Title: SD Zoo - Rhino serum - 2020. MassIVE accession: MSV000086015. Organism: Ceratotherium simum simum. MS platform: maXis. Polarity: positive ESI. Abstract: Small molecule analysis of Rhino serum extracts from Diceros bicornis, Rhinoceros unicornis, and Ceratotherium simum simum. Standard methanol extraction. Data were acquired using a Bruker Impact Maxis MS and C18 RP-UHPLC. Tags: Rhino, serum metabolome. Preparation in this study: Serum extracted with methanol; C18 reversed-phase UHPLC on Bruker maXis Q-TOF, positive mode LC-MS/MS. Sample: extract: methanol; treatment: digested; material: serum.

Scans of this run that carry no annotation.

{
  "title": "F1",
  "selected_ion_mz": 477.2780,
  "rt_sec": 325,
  "mz_values": [475.2633, 460.2718, 459.2660, 457.2535, 442.2643, 441.2580, 359.1811, 341.1725, 287.1574, 167.0451, 166.0520, 165.0476, 133.0764, 79.0537],
  "intensity_values": [270, 72, 224, 58, 31, 59, 89, 47, 107, 30, 124, 1000, 70, 32]
}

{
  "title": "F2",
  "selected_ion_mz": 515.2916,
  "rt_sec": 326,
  "mz_values": [515.2932, 513.2650, 255.1178, 229.0777, 211.1326, 206.0832, 205.0796, 193.1226, 193.0873, 165.0488, 164.0384, 155.1061, 137.0588, 135.0428],
  "intensity_values": [1000, 52, 51, 47, 99, 118, 334, 101, 48, 135, 40, 50, 42, 40]
}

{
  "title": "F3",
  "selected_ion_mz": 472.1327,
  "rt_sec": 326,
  "mz_values": [457.2456, 455.2329, 426.1273, 338.0950, 293.0896, 292.0904, 211.1313, 195.1418, 191.0644, 174.0561, 166.0508, 165.0478, 164.0398, 130.0677],
  "intensity_values": [69, 73, 116, 91, 60, 260, 56, 52, 62, 64, 94, 1000, 737, 47]
}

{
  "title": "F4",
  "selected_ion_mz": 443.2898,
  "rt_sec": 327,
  "mz_values": [443.2893, 349.1685, 293.2112, 237.1087, 139.1130, 135.0841, 134.0802, 133.1021, 133.0763, 123.0402, 116.0533, 109.0649],
  "intensity_values": [560, 33, 34, 34, 39, 40, 47, 31, 1000, 54, 66, 35]
}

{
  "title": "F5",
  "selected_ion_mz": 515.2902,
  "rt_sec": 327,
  "mz_values": [515.2928, 513.2775, 292.0859, 229.0802, 211.1357, 209.0760, 206.0797, 205.0796, 193.1225, 165.0472, 164.0372, 139.1108, 123.0431, 109.1027],
  "intensity_values": [1000, 58, 36, 32, 53, 34, 60, 313, 74, 63, 54, 46, 36, 31]
}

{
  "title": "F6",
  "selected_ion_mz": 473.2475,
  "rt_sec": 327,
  "mz_values": [473.2458, 459.2676, 457.2527, 455.2354, 426.1263, 338.0953, 292.0887, 287.1590, 211.1333, 193.1223, 174.0544, 166.0492, 165.0472, 164.0396],
  "intensity_values": [273, 153, 54, 40, 53, 55, 162, 77, 59, 79, 63, 37, 1000, 360]
}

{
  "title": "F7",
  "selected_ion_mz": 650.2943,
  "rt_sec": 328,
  "mz_values": [650.3002, 648.3098, 529.2135, 528.2161, 527.2159, 464.2452, 463.2556, 372.2070, 363.1716, 310.2256, 300.2150, 299.2128, 165.0482, 145.0884],
  "intensity_values": [191, 1000, 82, 202, 721, 82, 110, 86, 122, 97, 131, 510, 516, 117]
}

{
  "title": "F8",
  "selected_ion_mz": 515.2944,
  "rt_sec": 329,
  "mz_values": [515.2932, 211.1315, 207.0758, 206.0805, 205.0795, 193.1241, 165.0495, 164.0394, 157.0991, 139.1128, 123.0792, 116.0527, 97.1033, 81.0695],
  "intensity_values": [1000, 157, 44, 94, 630, 47, 45, 49, 22, 30, 22, 36, 24, 22]
}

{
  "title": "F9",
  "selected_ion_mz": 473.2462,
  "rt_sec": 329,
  "mz_values": [473.2472, 471.2266, 459.2670, 457.2530, 441.2562, 338.0966, 293.0950, 292.0915, 211.1343, 174.0554, 166.0518, 165.0481, 164.0403, 135.0435],
  "intensity_values": [329, 52, 170, 66, 53, 84, 59, 188, 64, 57, 114, 1000, 376, 50]
}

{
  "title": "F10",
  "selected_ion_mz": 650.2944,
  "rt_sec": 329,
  "mz_values": [648.3107, 528.2177, 527.2151, 463.2522, 372.2075, 338.0969, 300.2119, 299.2111, 292.0904, 165.0474, 139.1129],
  "intensity_values": [1000, 73, 180, 57, 53, 59, 40, 91, 109, 135, 80]
}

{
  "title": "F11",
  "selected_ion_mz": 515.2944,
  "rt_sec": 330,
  "mz_values": [515.2943, 211.1308, 207.0782, 206.0803, 205.0793, 201.1342, 193.1212, 175.1099, 165.0475, 164.0416, 157.1034, 139.1125, 123.0423, 81.0373],
  "intensity_values": [1000, 169, 50, 53, 771, 25, 86, 38, 64, 58, 33, 32, 30, 29]
}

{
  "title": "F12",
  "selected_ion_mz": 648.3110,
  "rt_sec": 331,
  "mz_values": [648.3112, 528.2302, 527.2137, 463.2561, 372.2094, 338.0998, 310.2262, 300.2173, 299.2098, 292.0932, 272.2562, 254.2473, 211.1325, 165.0492],
  "intensity_values": [1000, 71, 270, 54, 49, 54, 43, 38, 154, 131, 59, 144, 46, 156]
}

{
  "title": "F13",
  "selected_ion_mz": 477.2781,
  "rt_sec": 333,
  "mz_values": [477.2737, 475.2637, 460.2722, 459.2664, 211.1326, 193.1218, 167.0442, 166.0512, 165.0479],
  "intensity_values": [44, 246, 49, 199, 70, 63, 58, 90, 1000]
}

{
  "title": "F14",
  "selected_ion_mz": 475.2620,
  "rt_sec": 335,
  "mz_values": [475.2616, 473.2426, 459.2683, 457.2491, 293.2116, 212.1369, 211.1328, 193.1232, 189.0468, 166.0503, 165.0482],
  "intensity_values": [521, 55, 99, 31, 46, 34, 176, 147, 31, 106, 1000]
}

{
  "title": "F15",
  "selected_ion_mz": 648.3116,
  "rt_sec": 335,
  "mz_values": [648.3101, 527.2137, 398.2473, 339.0953, 338.0949, 299.2124, 293.2088, 293.0931, 292.0903, 211.1323, 193.1228, 175.1115, 165.0486, 139.1130],
  "intensity_values": [1000, 32, 28, 21, 63, 29, 18, 49, 236, 48, 41, 21, 62, 70]
}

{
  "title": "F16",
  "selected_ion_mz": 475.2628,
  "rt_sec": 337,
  "mz_values": [475.2616, 473.2426, 459.2657, 211.1329, 193.1219, 167.0444, 166.0509, 165.0480],
  "intensity_values": [401, 39, 106, 112, 109, 33, 102, 1000]
}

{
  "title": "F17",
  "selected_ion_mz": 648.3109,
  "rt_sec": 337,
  "mz_values": [648.3101, 527.2162, 398.2454, 345.1765, 339.0941, 338.0966, 327.0797, 295.1467, 293.0946, 292.0899, 211.1318, 193.1244, 177.1334, 139.1101],
  "intensity_values": [1000, 44, 35, 24, 27, 116, 25, 28, 58, 239, 67, 71, 23, 40]
}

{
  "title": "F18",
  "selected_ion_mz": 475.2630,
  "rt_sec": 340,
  "mz_values": [475.2622, 459.2657, 457.2501, 293.2125, 211.1323, 193.1220, 189.0482, 167.0437, 166.0512, 165.0480, 155.1055, 139.1114],
  "intensity_values": [626, 84, 41, 33, 189, 172, 38, 36, 78, 1000, 38, 84]
}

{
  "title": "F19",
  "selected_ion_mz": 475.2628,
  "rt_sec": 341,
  "mz_values": [475.2616, 459.2658, 457.2511, 293.2094, 211.1323, 193.1222, 167.0446, 166.0504, 165.0479, 155.1055, 139.1118, 109.1020],
  "intensity_values": [663, 59, 51, 40, 164, 190, 50, 95, 1000, 37, 119, 48]
}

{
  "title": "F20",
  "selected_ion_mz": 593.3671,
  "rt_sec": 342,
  "mz_values": [591.3726, 591.3158, 436.1644, 427.1794, 426.1832, 425.1815, 424.1687, 375.2080, 353.1892, 323.1602, 139.0782, 137.0586, 121.1024],
  "intensity_values": [65, 75, 47, 134, 251, 1000, 49, 49, 45, 52, 55, 57, 50]
}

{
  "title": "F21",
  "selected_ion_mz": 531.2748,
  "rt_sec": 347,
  "mz_values": [263.1273, 165.0467, 135.0803, 133.0646, 120.0887, 119.0856, 107.0870],
  "intensity_values": [79, 53, 46, 138, 132, 1000, 36]
}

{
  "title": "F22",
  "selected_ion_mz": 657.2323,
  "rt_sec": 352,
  "mz_values": [494.1880, 493.1930, 438.1914, 437.1947, 329.1075, 292.0973, 291.0891, 227.1297, 215.1059, 209.0793, 203.1092, 150.0629, 149.0602, 121.0281],
  "intensity_values": [73, 349, 56, 155, 84, 44, 144, 128, 169, 49, 65, 158, 1000, 127]
}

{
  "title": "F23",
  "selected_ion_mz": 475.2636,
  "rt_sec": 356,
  "mz_values": [475.2623, 473.2387, 472.2376, 457.2521, 294.2130, 293.2104, 211.1331, 205.0810, 191.0613, 166.0514, 165.0477, 139.1109],
  "intensity_values": [848, 35, 34, 72, 34, 98, 30, 32, 66, 151, 1000, 64]
}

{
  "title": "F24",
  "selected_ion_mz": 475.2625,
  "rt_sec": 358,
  "mz_values": [475.2631, 473.2497, 457.2477, 294.2140, 293.2115, 287.1586, 191.0649, 167.0424, 166.0511, 165.0484, 139.1106],
  "intensity_values": [803, 50, 82, 42, 188, 68, 48, 66, 101, 1000, 69]
}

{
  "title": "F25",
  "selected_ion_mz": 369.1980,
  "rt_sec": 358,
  "mz_values": [369.1987, 339.1471, 315.1332, 314.1364, 313.1375, 257.0745, 191.1421, 172.1174, 165.0470, 164.0394, 163.0329, 149.0941, 137.0582, 116.0539],
  "intensity_values": [1000, 17, 21, 97, 329, 112, 106, 35, 55, 127, 293, 20, 17, 29]
}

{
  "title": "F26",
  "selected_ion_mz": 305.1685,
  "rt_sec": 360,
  "mz_values": [305.1660, 292.0716, 285.2910, 249.1228, 248.1179, 175.0319, 165.0474, 164.0399, 163.0343, 133.0784, 95.0862],
  "intensity_values": [494, 53, 51, 202, 458, 98, 1000, 908, 170, 54, 68]
}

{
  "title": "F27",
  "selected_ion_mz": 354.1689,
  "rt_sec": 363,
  "mz_values": [189.1263, 166.0499, 165.0481, 162.0969, 161.0969, 133.1017, 133.0662, 132.0641, 121.0641],
  "intensity_values": [83, 132, 1000, 61, 318, 45, 122, 34, 34]
}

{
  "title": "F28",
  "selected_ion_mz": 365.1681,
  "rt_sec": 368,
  "mz_values": [365.1640, 202.1308, 201.1276, 174.0982, 173.0960, 172.1137, 167.0457, 166.0495, 165.0480, 145.0660, 116.0538],
  "intensity_values": [38, 48, 384, 35, 186, 86, 67, 121, 1000, 97, 94]
}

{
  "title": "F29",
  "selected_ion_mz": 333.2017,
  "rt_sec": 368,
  "mz_values": [317.1757, 315.1631, 295.0958, 294.0948, 293.0812, 237.1160, 236.1174, 203.0598, 172.1151, 165.0469, 163.0280, 123.0792, 116.0527, 107.0879],
  "intensity_values": [49, 56, 73, 493, 63, 44, 179, 49, 1000, 149, 130, 50, 762, 51]
}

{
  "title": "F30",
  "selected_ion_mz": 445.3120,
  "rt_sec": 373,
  "mz_values": [445.3142, 443.2349, 351.1229, 281.1217, 165.0477, 123.0412],
  "intensity_values": [1000, 25, 20, 22, 169, 32]
}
